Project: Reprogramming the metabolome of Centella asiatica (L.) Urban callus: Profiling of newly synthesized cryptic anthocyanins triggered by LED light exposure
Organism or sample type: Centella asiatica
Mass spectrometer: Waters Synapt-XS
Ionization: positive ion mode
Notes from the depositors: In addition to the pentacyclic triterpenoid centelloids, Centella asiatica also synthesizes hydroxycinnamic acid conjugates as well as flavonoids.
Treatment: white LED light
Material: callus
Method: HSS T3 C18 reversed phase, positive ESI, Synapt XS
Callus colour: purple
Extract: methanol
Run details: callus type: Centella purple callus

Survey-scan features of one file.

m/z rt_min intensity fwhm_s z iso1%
199.200 12.69 9.2e2 3 - -
316.315 12.72 7.9e2 2 - -
316.312 12.73 8.0e2 3 - -
316.314 12.81 1.5e4 2 1 19
225.217 12.87 1.2e3 3 - -
298.300 13.02 4.5e3 2 1 19
280.289 13.02 2.2e3 2 - -
318.328 13.08 9.9e3 3 1 21
342.330 13.37 6.5e2 2 - -
304.328 13.39 1.0e4 2 1 17
302.332 13.45 2.5e3 2 1 21
398.277 13.52 8.4e2 2 1 23
376.293 13.53 7.8e2 2 - -
335.249 13.77 1.2e3 3 - -
402.394 13.90 1.5e3 2 1 23
332.361 13.97 3.9e3 2 1 20
354.316 13.98 6.4e2 29 - -
398.324 14.16 2.4e3 2 1 28
376.339 14.16 1.4e3 2 - -
442.353 14.18 2.0e3 2 - -
420.370 14.18 1.2e3 2 1 28
536.353 14.20 7.8e2 2 1 32
541.312 14.21 1.7e3 2 1 25
486.385 14.21 8.7e2 2 1 37
326.407 14.21 3.7e3 2 1 28
464.398 14.21 8.4e2 3 1 31
293.237 14.23 8.2e2 2 - -
359.272 14.25 6.3e2 14 - -
200.218 14.35 8.8e2 3 - -
520.388 14.38 6.7e2 3 1 37
520.378 14.39 6.2e2 3 1 29
359.274 14.45 9.1e2 11 1 21
354.316 14.45 7.6e2 17 - -
333.233 14.46 9.3e2 3 - -
543.327 14.55 7.2e2 3 1 30
398.260 14.59 1.7e3 2 1 21
439.293 14.59 7.4e2 2 - -
333.233 14.69 6.8e2 2 1 21
354.317 14.69 7.6e2 10 - -
248.193 14.71 5.9e2 2 - -
204.158 14.76 1.0e3 3 1 21
204.156 14.77 1.3e3 3 1 17
435.399 14.77 8.9e2 30 - -
498.414 14.77 8.3e2 32 - -
235.189 14.82 9.0e2 2 1 23
354.316 14.89 7.9e2 22 1 31
354.316 14.89 7.9e2 22 1 31
496.385 14.90 1.3e3 3 1 26
171.165 14.94 6.4e2 62 - -
295.255 14.95 3.3e3 2 1 22
317.237 14.95 1.5e3 2 - -
277.242 14.95 1.2e3 2 1 24
313.264 15.01 6.1e2 3 - -
359.273 15.02 9.0e2 23 - -
382.327 15.06 6.5e2 3 - -
426.357 15.11 1.1e3 2 - -
355.251 15.11 6.5e2 2 - -
470.388 15.11 8.3e2 2 - -
421.271 15.12 2.5e3 2 1 17
399.287 15.12 1.6e3 2 1 20
633.929 15.16 7.6e2 3 2 67
611.915 15.17 1.0e3 3 2 78
367.259 15.17 6.2e2 5 - -
589.899 15.18 1.2e3 3 2 60
592.382 15.18 7.4e2 3 2 62
587.421 15.18 6.5e2 3 2 75
565.407 15.18 6.5e2 3 2 77
567.883 15.19 1.2e3 3 2 69
548.353 15.19 7.3e2 1 2 79
545.867 15.20 1.5e3 2 2 63
548.347 15.20 6.8e2 3 2 85
523.853 15.20 1.3e3 2 2 62
501.834 15.20 8.8e2 2 2 66
521.373 15.20 7.2e2 2 2 62
526.333 15.20 7.1e2 2 2 67
279.185 15.25 5.6e4 2 1 14
205.105 15.25 4.2e3 2 1 9
301.166 15.26 3.6e3 2 1 11
149.037 15.26 2.2e3 2 - -
342.198 15.26 2.1e3 3 - -
165.129 15.35 8.2e2 78 - -
248.192 15.39 8.1e2 74 - -
247.189 15.43 4.9e3 98 - -
226.180 15.48 1.0e3 2 - -
327.280 15.48 6.8e2 3 1 25
709.542 15.55 7.6e2 39 - -
324.318 15.57 1.3e3 2 1 28
527.354 15.58 9.3e2 2 1 31
375.283 15.59 1.2e3 3 1 25
419.314 15.60 1.0e3 3 1 29
354.317 15.60 8.8e2 30 - -
463.345 15.62 8.5e2 3 - -
359.273 15.64 1.4e3 26 - -
354.317 15.67 8.4e2 19 - -
183.141 15.68 6.4e2 15 - -
270.303 15.72 1.9e3 2 1 22
429.358 15.79 9.0e2 5 1 35
556.493 15.80 1.0e3 4 - -
687.554 15.80 7.5e2 3 - -
600.523 15.80 6.4e2 5 - -
512.462 15.82 1.3e3 5 1 29
424.401 15.82 1.1e3 5 - -
187.144 15.82 6.8e2 16 - -
468.432 15.83 1.5e3 4 1 25
473.388 15.83 6.6e2 5 - -
451.407 15.83 5.9e2 3 - -
337.304 15.84 7.7e2 15 - -
996.710 15.87 7.6e2 3 1 74
575.555 15.87 3.3e3 17 - -
300.316 15.87 9.7e2 2 - -
996.693 15.87 7.7e2 2 1 72
952.666 15.87 1.1e3 3 1 68
313.302 15.88 9.0e2 15 - -
908.637 15.89 1.1e3 3 1 62
275.283 15.89 6.4e2 3 1 21
865.596 15.89 6.4e2 3 1 36
864.602 15.90 1.2e3 2 1 48
319.311 15.90 8.4e2 3 - -
363.343 15.90 7.6e2 2 1 28
820.576 15.92 8.2e2 3 1 59
279.119 15.93 4.1e3 15 1 17
576.558 15.93 1.4e3 17 - -
267.292 15.94 1.0e3 16 - -
187.144 15.94 7.9e2 9 - -
354.316 15.95 6.4e2 7 - -
251.068 15.95 2.3e3 2 1 13
292.101 15.96 1.5e3 2 1 16
170.112 15.98 7.9e2 15 - -
166.113 15.98 1.1e3 24 - -
171.165 16.00 8.1e2 27 - -
326.334 16.04 1.3e3 2 1 23
185.002 17.98 4.2e3 1 - -
226.033 17.98 4.0e3 1 - -
228.028 17.98 1.2e3 1 - -
359.272 17.98 1.1e3 1 1 18
226.971 17.98 4.5e3 1 - -
350.146 17.98 2.3e3 1 - -
362.959 17.98 1.3e3 1 - -
247.189 17.99 2.6e5 1 1 15
165.128 17.99 1.7e4 1 - -
288.219 17.99 4.1e3 1 - -
289.205 17.99 3.7e3 1 - -
230.161 17.99 3.5e3 1 - -
206.159 17.99 2.5e3 1 - -
265.200 17.99 2.5e3 1 - -
183.141 17.99 2.5e3 1 1 12
432.206 17.99 2.3e3 1 - -
288.169 17.99 1.2e3 1 - -
330.233 17.99 1.2e3 1 - -
271.191 17.99 1.1e3 1 - -
434.205 17.99 9.0e2 1 - -
353.251 17.99 8.7e2 1 - -
392.261 17.99 8.4e2 1 - -
312.220 17.99 7.5e2 1 - -
263.114 17.99 6.5e2 1 - -
124.096 17.99 6.0e2 1 - -
224.171 17.99 7.0e3 1 - -
370.278 17.99 5.0e3 1 1 24
207.144 17.99 1.6e3 1 - -
166.113 17.99 9.9e2 2 - -
276.217 17.99 9.5e2 1 - -
231.159 17.99 7.1e2 1 - -
709.540 17.99 7.6e2 2 1 40
575.555 18.00 7.6e2 3 1 52
151.048 18.00 1.3e3 2 - -
167.028 18.01 2.7e3 2 - -
226.033 18.01 2.7e3 1 - -
228.029 18.01 9.1e2 2 - -
192.079 18.01 7.0e2 2 - -
208.058 18.01 1.9e3 2 - -
183.001 18.01 1.6e3 2 - -
182.004 18.01 8.5e2 2 - -
279.118 18.14 2.5e3 3 - -
200.006 18.39 7.6e2 11 - -
158.975 18.56 6.0e2 28 - -
200.007 18.57 6.0e2 12 - -
279.116 18.81 1.2e3 2 - -
